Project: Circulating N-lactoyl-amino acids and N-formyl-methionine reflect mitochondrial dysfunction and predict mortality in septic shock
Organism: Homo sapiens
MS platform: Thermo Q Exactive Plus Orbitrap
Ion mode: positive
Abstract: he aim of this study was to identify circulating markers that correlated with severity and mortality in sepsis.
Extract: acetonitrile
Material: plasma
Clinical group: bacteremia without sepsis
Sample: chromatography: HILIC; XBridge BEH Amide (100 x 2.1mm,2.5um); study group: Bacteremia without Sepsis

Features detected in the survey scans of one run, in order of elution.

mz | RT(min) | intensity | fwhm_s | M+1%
87.046 | 8.61 | 3.6e4 | 33 | -
129.139 | 8.61 | 2.9e4 | 9 | -
164.921 | 8.68 | 3.5e4 | 44 | -
145.097 | 8.70 | 2.9e4 | 73 | -
500.081 | 8.72 | 4.7e4 | 43 | -
298.188 | 8.78 | 9.4e4 | 11 | -
161.129 | 8.83 | 8.0e5 | 18 | -
132.077 | 8.83 | 3.2e4 | 13 | -
682.065 | 8.85 | 3.0e4 | 63 | -
189.087 | 8.95 | 2.1e5 | 75 | -
383.965 | 8.97 | 1.8e5 | 69 | 13
89.035 | 8.97 | 1.4e5 | 474 | -
365.996 | 8.97 | 7.8e4 | 67 | -
756.957 | 8.97 | 5.8e4 | 56 | -
159.149 | 8.97 | 5.2e4 | 30 | -
106.050 | 8.97 | 3.5e4 | 102 | -
345.017 | 8.97 | 3.3e4 | 44 | -
638.100 | 8.97 | 3.0e4 | 71 | -
390.976 | 8.99 | 6.9e4 | 66 | -
333.051 | 8.99 | 3.7e4 | 49 | -
227.064 | 9.01 | 4.2e4 | 97 | -
175.127 | 9.04 | 2.8e4 | 9 | -
130.050 | 9.06 | 7.5e5 | 109 | -
389.973 | 9.06 | 5.3e5 | 75 | -
128.954 | 9.06 | 5.3e5 | 14 | -
331.054 | 9.06 | 4.7e5 | 58 | -
104.071 | 9.06 | 4.1e5 | 402 | -
317.085 | 9.06 | 2.8e5 | 56 | 11
302.020 | 9.06 | 1.7e5 | 65 | -
214.032 | 9.06 | 1.7e5 | 88 | -
487.951 | 9.06 | 1.4e5 | 83 | -
315.099 | 9.06 | 1.2e5 | 55 | -
734.976 | 9.06 | 1.1e5 | 52 | 35
324.002 | 9.06 | 9.7e4 | 69 | -
471.977 | 9.06 | 7.5e4 | 81 | -
467.951 | 9.06 | 5.6e4 | 78 | -
381.986 | 9.06 | 3.2e4 | 61 | -
363.036 | 9.08 | 1.2e5 | 62 | -
691.011 | 9.08 | 6.8e4 | 46 | -
315.055 | 9.08 | 4.3e4 | 46 | -
142.061 | 9.08 | 3.9e4 | 382 | -
178.090 | 9.08 | 3.7e4 | 94 | -
788.989 | 9.08 | 3.6e4 | 38 | -
503.925 | 9.08 | 3.3e4 | 78 | -
810.971 | 9.08 | 3.2e4 | 51 | -
521.964 | 9.08 | 2.8e4 | 64 | -
315.065 | 9.10 | 1.0e5 | 44 | -
750.949 | 9.10 | 3.1e4 | 47 | -
171.077 | 9.10 | 3.1e4 | 113 | -
198.037 | 9.12 | 4.7e4 | 125 | -
543.946 | 9.12 | 4.0e4 | 83 | -
247.093 | 9.12 | 3.3e4 | 40 | -
176.055 | 9.12 | 3.2e4 | 84 | -
177.087 | 9.18 | 5.5e5 | 123 | -
347.013 | 9.18 | 4.8e5 | 63 | -
344.014 | 9.18 | 3.0e5 | 63 | -
368.994 | 9.18 | 1.4e5 | 65 | -
154.061 | 9.18 | 5.2e4 | 116 | -
393.057 | 9.18 | 4.3e4 | 62 | -
465.968 | 9.20 | 2.0e5 | 76 | 15
405.947 | 9.20 | 1.5e5 | 69 | -
712.994 | 9.20 | 1.4e5 | 46 | 34
148.061 | 9.20 | 1.2e5 | 91 | -
236.096 | 9.20 | 1.1e5 | 55 | -
708.038 | 9.20 | 9.5e4 | 44 | -
445.969 | 9.20 | 7.1e4 | 61 | -
332.057 | 9.20 | 5.3e4 | 63 | -
423.987 | 9.20 | 4.9e4 | 57 | -
565.928 | 9.20 | 4.1e4 | 83 | -
205.082 | 9.20 | 4.0e4 | 62 | -
772.932 | 9.20 | 2.7e4 | 53 | -
387.978 | 9.24 | 4.1e4 | 66 | -
348.014 | 9.27 | 9.0e4 | 62 | -
443.986 | 9.35 | 1.6e5 | 71 | -
509.933 | 9.35 | 6.3e4 | 94 | -
216.048 | 9.35 | 3.0e4 | 87 | -
87.046 | 9.41 | 3.4e4 | 41 | -
230.006 | 9.41 | 2.9e4 | 58 | -
124.039 | 9.44 | 4.0e4 | 25 | -
475.014 | 9.46 | 3.7e4 | 23 | -
103.123 | 9.50 | 5.4e4 | 57 | -
128.954 | 9.63 | 6.4e5 | 32 | -
257.074 | 9.65 | 6.0e4 | 236 | -
119.082 | 9.65 | 4.5e4 | 311 | -
154.061 | 9.82 | 3.8e4 | 12 | -
87.046 | 9.91 | 3.0e4 | 33 | -
339.038 | 10.08 | 1.0e5 | 193 | -
128.954 | 10.10 | 7.4e5 | 34 | -
154.061 | 10.10 | 4.2e4 | 269 | -
158.922 | 10.32 | 7.5e4 | 229 | -
147.113 | 10.36 | 7.0e5 | 69 | -
87.046 | 10.39 | 3.1e4 | 8 | -
234.918 | 10.47 | 3.8e4 | 137 | -
361.020 | 10.54 | 5.0e4 | 158 | -
128.954 | 10.56 | 7.9e5 | 24 | -
142.948 | 10.56 | 6.3e5 | 114 | -
104.992 | 10.56 | 1.2e5 | 279 | -
261.088 | 10.71 | 4.1e4 | 88 | -
175.119 | 10.74 | 9.6e5 | 71 | -
128.954 | 10.74 | 7.7e5 | 10 | -
116.071 | 10.98 | 8.3e5 | 93 | -
128.954 | 10.98 | 7.7e5 | 17 | -
186.996 | 11.00 | 2.8e4 | 153 | -
128.954 | 11.11 | 6.9e5 | 9 | -
164.930 | 11.22 | 3.2e5 | 200 | -
220.926 | 11.22 | 3.1e5 | 223 | -
246.933 | 11.22 | 3.0e4 | 143 | -
242.908 | 11.37 | 7.1e4 | 207 | -
236.899 | 11.46 | 5.7e4 | 190 | -
124.938 | 11.46 | 2.9e4 | 196 | -
142.948 | 11.48 | 6.6e5 | 125 | -
262.907 | 11.48 | 9.7e4 | 169 | -
114.066 | 11.61 | 1.4e5 | 16 | -
300.892 | 11.61 | 8.6e4 | 164 | -
236.998 | 11.61 | 4.5e4 | 193 | -
298.903 | 11.67 | 6.2e4 | 241 | -
240.991 | 11.67 | 3.5e4 | 156 | -
340.884 | 11.70 | 5.0e4 | 161 | -
114.066 | 11.92 | 1.3e5 | 14 | -
114.066 | 12.13 | 1.3e5 | 9 | -
87.046 | 12.13 | 2.8e4 | 47 | -
114.066 | 12.35 | 1.2e5 | 11 | -
114.066 | 12.46 | 1.2e5 | 11 | -
87.046 | 12.60 | 2.8e4 | 12 | -
186.107 | 13.10 | 3.7e4 | 170 | -
209.073 | 13.17 | 4.3e4 | 88 | -
203.053 | 13.23 | 6.2e4 | 106 | -
118.050 | 13.43 | 5.2e4 | 124 | -
288.196 | 13.43 | 4.7e4 | 133 | -
132.075 | 13.43 | 4.5e4 | 125 | -
210.061 | 13.45 | 4.1e4 | 81 | -
176.962 | 13.54 | 1.9e5 | 116 | -
126.055 | 13.54 | 9.0e4 | 161 | -
214.090 | 13.56 | 2.7e5 | 115 | -
119.086 | 13.56 | 1.9e5 | 150 | -
215.016 | 13.56 | 1.8e5 | 152 | 7
114.066 | 13.56 | 1.3e5 | 20 | -
180.087 | 13.56 | 7.5e4 | 261 | -
144.066 | 13.56 | 5.6e4 | 392 | -
156.027 | 13.56 | 3.4e4 | 135 | -
198.944 | 13.59 | 2.2e5 | 115 | -
168.998 | 13.59 | 1.0e5 | 66 | -
121.032 | 13.59 | 3.3e4 | 92 | -
81.070 | 13.63 | 3.8e4 | 128 | -
85.029 | 13.70 | 3.4e4 | 111 | -
106.069 | 13.74 | 5.8e4 | 149 | -
108.045 | 13.74 | 4.6e4 | 153 | -
276.921 | 13.78 | 6.4e4 | 186 | -
79.021 | 13.81 | 3.0e4 | 157 | -
114.066 | 13.87 | 1.2e5 | 17 | -
254.939 | 13.87 | 3.6e4 | 161 | -
135.081 | 13.89 | 2.1e5 | 148 | -
290.906 | 13.89 | 8.1e4 | 77 | -
100.039 | 13.89 | 7.4e4 | 381 | -
137.133 | 13.89 | 4.8e4 | 79 | -
279.030 | 13.89 | 3.9e4 | 118 | -
572.236 | 13.89 | 3.6e4 | 111 | -
215.093 | 13.89 | 3.6e4 | 109 | -
161.024 | 13.92 | 4.7e5 | 70 | -
224.965 | 13.92 | 1.2e5 | 75 | -
122.060 | 13.92 | 4.3e4 | 136 | -
210.988 | 13.96 | 7.6e4 | 77 | -
190.980 | 13.96 | 2.8e4 | 74 | -
255.974 | 14.00 | 3.5e4 | 62 | -
220.991 | 14.03 | 4.4e4 | 59 | -
274.932 | 14.05 | 1.3e5 | 77 | -
88.058 | 14.05 | 1.1e5 | 115 | -
115.050 | 14.05 | 8.3e4 | 506 | -
124.039 | 14.05 | 6.4e4 | 187 | -
286.968 | 14.05 | 5.1e4 | 111 | -
188.092 | 14.05 | 4.8e4 | 395 | -
256.973 | 14.05 | 4.6e4 | 74 | -
129.055 | 14.05 | 3.9e4 | 65 | -
332.953 | 14.05 | 3.1e4 | 76 | -
254.975 | 14.07 | 3.8e5 | 75 | -
240.000 | 14.07 | 1.4e5 | 87 | -
209.990 | 14.07 | 1.0e5 | 75 | -
96.995 | 14.07 | 6.0e4 | 67 | -
143.070 | 14.09 | 3.6e4 | 72 | -
165.055 | 14.09 | 3.5e4 | 8 | -
131.070 | 14.09 | 3.1e4 | 74 | -
318.939 | 14.11 | 2.0e5 | 38 | 18
313.983 | 14.11 | 1.6e5 | 33 | -
174.973 | 14.11 | 9.7e4 | 74 | -
317.173 | 14.11 | 9.6e4 | 8 | 19
382.200 | 14.11 | 7.9e4 | 39 | -
250.988 | 14.11 | 7.3e4 | 18 | -
316.979 | 14.11 | 6.8e4 | 115 | -
501.199 | 14.11 | 6.2e4 | 122 | 25
333.146 | 14.11 | 6.0e4 | 9 | -
340.248 | 14.11 | 4.9e4 | 7 | -
103.050 | 14.11 | 4.7e4 | 216 | -
317.943 | 14.11 | 4.7e4 | 37 | -
101.060 | 14.11 | 4.3e4 | 115 | -
312.987 | 14.11 | 4.1e4 | 34 | -
528.199 | 14.11 | 4.1e4 | 102 | -
262.077 | 14.11 | 4.0e4 | 46 | -
113.060 | 14.11 | 3.8e4 | 90 | -
99.044 | 14.11 | 3.4e4 | 143 | -
216.036 | 14.11 | 3.3e4 | 75 | -
